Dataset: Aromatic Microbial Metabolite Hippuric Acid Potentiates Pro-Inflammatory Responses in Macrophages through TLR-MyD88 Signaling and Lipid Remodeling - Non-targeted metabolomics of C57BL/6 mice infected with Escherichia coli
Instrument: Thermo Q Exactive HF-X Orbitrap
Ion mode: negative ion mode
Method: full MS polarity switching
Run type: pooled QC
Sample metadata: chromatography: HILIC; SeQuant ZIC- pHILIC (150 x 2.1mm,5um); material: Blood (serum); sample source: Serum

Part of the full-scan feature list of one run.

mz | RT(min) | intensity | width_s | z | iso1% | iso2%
554.1238 | 10.98 | 2.2e5 | 9 | - | - | -
294.8902 | 10.98 | 2.2e5 | 5 | - | - | -
192.0231 | 10.99 | 3.6e6 | 5 | - | - | -
173.0092 | 10.99 | 2.6e6 | 3 | - | - | -
234.9236 | 10.99 | 2.4e6 | 7 | - | - | -
252.9341 | 10.99 | 8.0e5 | 8 | - | - | -
314.8900 | 10.99 | 7.3e5 | 6 | - | - | -
272.9337 | 10.99 | 6.5e5 | 7 | - | - | -
302.1471 | 10.99 | 2.6e5 | 9 | - | - | -
312.9009 | 10.99 | 2.2e5 | 6 | - | - | -
91.0221 | 11.01 | 3.6e6 | 9 | - | - | -
392.8773 | 11.01 | 1.6e6 | 8 | - | - | -
372.9027 | 11.01 | 1.0e6 | 7 | - | - | -
89.0244 | 11.01 | 9.7e5 | 42 | - | - | -
360.9499 | 11.01 | 6.4e5 | 6 | - | - | -
282.9531 | 11.01 | 2.2e5 | 10 | - | - | -
86.9747 | 11.03 | 3.9e6 | 3 | - | - | -
138.0196 | 11.03 | 3.4e6 | 18 | - | - | -
84.0091 | 11.03 | 3.3e6 | 24 | - | - | -
78.9589 | 11.03 | 2.7e6 | 5 | - | - | -
143.1077 | 11.03 | 2.6e6 | 42 | - | - | -
88.9880 | 11.03 | 2.3e6 | 6 | - | - | -
85.0295 | 11.03 | 2.3e6 | 5 | - | - | -
121.0295 | 11.03 | 2.3e6 | 55 | - | - | -
101.0607 | 11.03 | 2.0e6 | 18 | - | - | -
274.8822 | 11.03 | 1.4e6 | 7 | - | - | -
351.0571 | 11.03 | 1.2e6 | 10 | 1 | 11 | -
274.1411 | 11.03 | 6.1e5 | 9 | 1 | 14 | -
374.8665 | 11.03 | 5.4e5 | 9 | - | - | -
448.8979 | 11.03 | 3.1e5 | 6 | - | - | -
294.9935 | 11.03 | 3.0e5 | 17 | - | - | -
726.7959 | 11.05 | 1.3e6 | 8 | 1 | 12 | -
548.8674 | 11.05 | 7.6e5 | 8 | - | - | -
550.8313 | 11.05 | 7.1e5 | 7 | - | - | -
358.9068 | 11.05 | 6.3e5 | 11 | - | - | -
246.9919 | 11.05 | 3.5e5 | 11 | - | - | -
534.8710 | 11.05 | 2.3e5 | 10 | - | - | -
194.9272 | 11.07 | 8.0e5 | 3 | - | - | -
724.8186 | 11.07 | 2.5e5 | 7 | 1 | 35 | -
88.9880 | 11.09 | 2.5e6 | 7 | - | - | -
138.9706 | 11.09 | 2.1e6 | 10 | - | - | -
174.9611 | 11.09 | 1.3e6 | 48 | - | - | -
191.0238 | 11.09 | 1.2e6 | 15 | - | - | -
191.0130 | 11.09 | 5.3e5 | 11 | - | - | -
548.8546 | 11.09 | 4.9e5 | 11 | - | - | -
191.0038 | 11.09 | 2.2e5 | 15 | - | - | -
89.9257 | 11.09 | 2.2e5 | 13 | - | - | -
78.9590 | 11.11 | 4.2e6 | 7 | - | - | -
366.9838 | 11.11 | 1.6e6 | 9 | 1 | 8 | -
352.9250 | 11.11 | 5.0e5 | 12 | - | - | -
388.9533 | 11.11 | 2.8e5 | 11 | - | - | -
582.8049 | 11.11 | 2.6e5 | 13 | - | - | -
85.0295 | 11.13 | 3.3e6 | 6 | 1 | 4 | -
94.9903 | 11.13 | 2.1e6 | 8 | - | - | -
87.0088 | 11.13 | 1.2e6 | 10 | - | - | -
196.9231 | 11.13 | 1.1e6 | 3 | - | - | -
422.9038 | 11.13 | 9.1e5 | 9 | - | - | -
212.9891 | 11.13 | 5.5e5 | 10 | - | - | -
131.9713 | 11.13 | 4.6e5 | 10 | - | - | -
106.9284 | 11.13 | 3.7e5 | 8 | - | - | -
408.8361 | 11.13 | 2.2e5 | 12 | - | - | -
214.9367 | 11.14 | 2.7e6 | 27 | 1 | 13 | 17
246.9394 | 11.14 | 2.1e6 | 10 | - | - | -
147.0298 | 11.14 | 7.6e5 | 12 | - | - | -
406.8405 | 11.14 | 7.3e5 | 10 | - | - | -
248.9349 | 11.14 | 7.1e5 | 13 | - | - | -
90.9335 | 11.14 | 4.5e5 | 10 | - | - | -
230.9997 | 11.14 | 4.5e5 | 9 | - | - | -
878.8143 | 11.14 | 3.1e5 | 10 | - | - | -
202.9496 | 11.14 | 3.1e5 | 12 | - | - | -
106.9646 | 11.14 | 3.0e5 | 37 | - | - | -
151.0400 | 11.14 | 2.8e5 | 151 | - | - | -
160.9390 | 11.14 | 2.7e5 | 12 | - | - | -
407.8384 | 11.14 | 2.4e5 | 12 | - | - | -
236.9349 | 11.14 | 2.2e5 | 12 | - | - | -
247.9373 | 11.14 | 2.1e5 | 8 | - | - | -
217.0161 | 11.14 | 2.0e5 | 11 | - | - | -
191.0145 | 11.16 | 1.5e6 | 12 | - | - | -
359.0023 | 11.16 | 6.3e5 | 7 | - | - | -
234.9395 | 11.16 | 5.3e5 | 10 | - | - | -
191.0279 | 11.16 | 4.0e5 | 12 | - | - | -
249.8849 | 11.16 | 3.9e5 | 46 | - | - | -
424.8992 | 11.16 | 3.4e5 | 10 | - | - | -
248.8871 | 11.16 | 3.4e5 | 151 | - | - | -
95.0062 | 11.16 | 3.2e5 | 12 | - | - | -
74.9938 | 11.16 | 2.9e5 | 13 | - | - | -
191.0094 | 11.16 | 2.9e5 | 11 | - | - | -
344.9069 | 11.16 | 2.8e5 | 9 | - | - | -
132.4702 | 11.16 | 2.8e5 | 6 | - | - | -
191.0335 | 11.16 | 2.4e5 | 11 | - | - | -
174.9492 | 11.18 | 3.5e5 | 15 | - | - | -
264.9426 | 11.20 | 3.8e6 | 9 | 1 | 3 | 5
91.0220 | 11.20 | 3.7e6 | 6 | - | - | -
166.9750 | 11.20 | 2.0e6 | 8 | - | - | -
174.9637 | 11.20 | 4.7e5 | 9 | - | - | -
470.8576 | 11.20 | 3.6e5 | 12 | - | - | -
244.9082 | 11.20 | 2.2e5 | 66 | - | - | -
79.9574 | 11.22 | 4.4e5 | 11 | - | - | -
176.9263 | 11.22 | 3.3e5 | 10 | - | - | -
194.9203 | 11.22 | 3.3e5 | 10 | - | - | -
194.9349 | 11.22 | 3.3e5 | 9 | - | - | -
351.3113 | 11.22 | 2.6e5 | 26 | - | - | -
394.8374 | 11.22 | 2.5e5 | 18 | - | - | -
624.8530 | 11.24 | 6.0e5 | 8 | - | - | -
174.9377 | 11.24 | 5.4e5 | 19 | - | - | -
370.8914 | 11.24 | 3.5e5 | 9 | - | - | -
118.9419 | 11.24 | 3.4e5 | 9 | - | - | -
294.8935 | 11.24 | 2.9e5 | 11 | - | - | -
68.2319 | 11.24 | 2.2e5 | 17 | - | - | -
198.9191 | 11.24 | 2.1e5 | 10 | - | - | -
448.8883 | 11.26 | 2.3e6 | 12 | - | - | -
94.9903 | 11.26 | 2.2e6 | 12 | - | - | -
176.9168 | 11.26 | 1.6e6 | 11 | - | - | -
97.9594 | 11.26 | 1.1e6 | 11 | - | - | -
174.9602 | 11.26 | 1.1e6 | 31 | - | - | -
216.9094 | 11.26 | 3.6e5 | 9 | - | - | -
207.1027 | 11.26 | 2.2e5 | 208 | - | - | -
157.1234 | 11.27 | 2.8e6 | 37 | - | - | -
115.0764 | 11.27 | 2.3e6 | 28 | - | - | -
195.9267 | 11.27 | 1.6e6 | 11 | - | - | -
196.8853 | 11.27 | 5.3e5 | 16 | - | - | -
294.9061 | 11.27 | 4.1e5 | 12 | - | - | -
233.1548 | 11.27 | 3.9e5 | 193 | - | - | -
314.8804 | 11.27 | 2.8e5 | 13 | - | - | -
470.8697 | 11.27 | 2.5e5 | 15 | - | - | -
174.9681 | 11.27 | 2.2e5 | 19 | - | - | -
194.9228 | 11.29 | 5.8e5 | 10 | - | - | -
194.9233 | 11.31 | 4.9e5 | 4 | - | - | -
98.9559 | 11.33 | 4.1e6 | 6 | - | - | -
78.9590 | 11.33 | 3.4e6 | 6 | - | - | -
174.9653 | 11.33 | 3.1e5 | 33 | - | - | -
111.0087 | 11.35 | 2.8e6 | 8 | - | - | -
101.0607 | 11.37 | 1.9e6 | 9 | - | - | -
174.9391 | 11.37 | 3.2e5 | 9 | - | - | -
403.8323 | 11.37 | 2.5e5 | 51 | - | - | -
156.9497 | 11.39 | 2.8e5 | 35 | - | - | -
192.0231 | 11.41 | 4.0e6 | 15 | - | - | -
94.9903 | 11.41 | 1.8e6 | 4 | - | - | -
174.9700 | 11.41 | 2.6e5 | 11 | - | - | -
91.0221 | 11.42 | 3.6e6 | 30 | - | - | -
143.1077 | 11.42 | 2.8e6 | 34 | - | - | -
174.9526 | 11.42 | 1.3e6 | 18 | - | - | -
73.0295 | 11.42 | 1.1e6 | 71 | - | - | -
154.9656 | 11.42 | 1.0e6 | 24 | - | - | -
191.0157 | 11.42 | 4.4e5 | 11 | - | - | -
87.0087 | 11.42 | 3.7e5 | 24 | - | - | -
96.9774 | 11.42 | 2.7e5 | 277 | - | - | -
158.9503 | 11.44 | 3.9e5 | 86 | - | - | -
165.0408 | 11.44 | 3.5e5 | 106 | - | - | -
115.0764 | 11.48 | 2.1e6 | 25 | - | - | -
175.0244 | 11.48 | 6.6e5 | 8 | - | - | -
174.9395 | 11.48 | 2.5e5 | 6 | - | - | -
205.0354 | 11.50 | 5.2e5 | 8 | - | - | -
174.9480 | 11.52 | 2.3e5 | 9 | - | - | -
135.0451 | 11.52 | 2.1e5 | 252 | - | - | -
121.0295 | 11.54 | 2.1e6 | 9 | - | - | -
436.9718 | 11.54 | 2.8e5 | 11 | - | - | -
157.1233 | 11.56 | 2.8e6 | 13 | - | - | -
174.9379 | 11.56 | 4.2e5 | 11 | - | - | -
174.9438 | 11.56 | 2.7e5 | 22 | - | - | -
261.0075 | 11.57 | 6.0e5 | 12 | 1 | 17 | -
702.8501 | 11.59 | 8.5e5 | 97 | 1 | 8 | -
548.8547 | 11.59 | 5.9e5 | 165 | - | - | -
272.9333 | 11.59 | 3.2e5 | 62 | - | - | -
612.7591 | 11.59 | 3.1e5 | 16 | - | - | -
305.8756 | 11.59 | 2.5e5 | 14 | - | - | -
87.7321 | 11.59 | 2.5e5 | 135 | - | - | -
790.8326 | 11.59 | 2.1e5 | 33 | - | - | -
138.0196 | 11.61 | 3.4e6 | 18 | - | - | -
87.0451 | 11.61 | 1.5e6 | 24 | - | - | -
174.9755 | 11.61 | 4.1e5 | 37 | - | - | -
76.9700 | 11.63 | 3.5e5 | 129 | - | - | -
78.9590 | 11.65 | 2.5e6 | 9 | - | - | -
121.0294 | 11.65 | 2.4e6 | 11 | - | - | -
902.7595 | 11.65 | 2.4e5 | 76 | - | - | -
713.8406 | 11.65 | 2.3e5 | 15 | - | - | -
157.1233 | 11.67 | 2.9e6 | 6 | - | - | -
173.0093 | 11.67 | 1.7e6 | 3 | - | - | -
171.1391 | 11.67 | 1.2e6 | 199 | - | - | -
89.0244 | 11.67 | 9.6e5 | 27 | - | - | -
200.9531 | 11.67 | 5.0e5 | 46 | - | - | -
111.0087 | 11.71 | 2.0e6 | 15 | - | - | -
154.9986 | 11.71 | 3.1e5 | 9 | - | - | -
173.0093 | 11.72 | 2.0e6 | 7 | - | - | -
386.0336 | 11.72 | 1.7e6 | 10 | 1 | 10 | 8
400.4622 | 11.72 | 3.7e5 | 9 | 3 | 48 | -
84.0091 | 11.74 | 3.4e6 | 14 | - | - | -
157.1233 | 11.74 | 2.6e6 | 10 | - | - | -
96.9696 | 11.74 | 2.1e6 | 9 | - | - | -
101.0607 | 11.74 | 2.0e6 | 18 | - | - | -
174.9524 | 11.74 | 1.1e6 | 24 | - | - | -
231.9922 | 11.74 | 7.5e5 | 15 | - | - | -
601.1976 | 11.74 | 4.2e5 | 11 | 2 | 56 | -
327.3458 | 11.74 | 2.0e5 | 11 | - | - | -
343.8211 | 11.76 | 2.5e5 | 24 | - | - | -
343.3219 | 11.76 | 2.0e5 | 23 | - | - | -
174.9525 | 11.78 | 1.2e6 | 41 | - | - | -
344.3196 | 11.78 | 8.9e5 | 19 | 2 | 25 | -
156.9500 | 11.78 | 2.9e5 | 24 | - | - | -
350.9333 | 11.78 | 2.3e5 | 14 | - | - | -
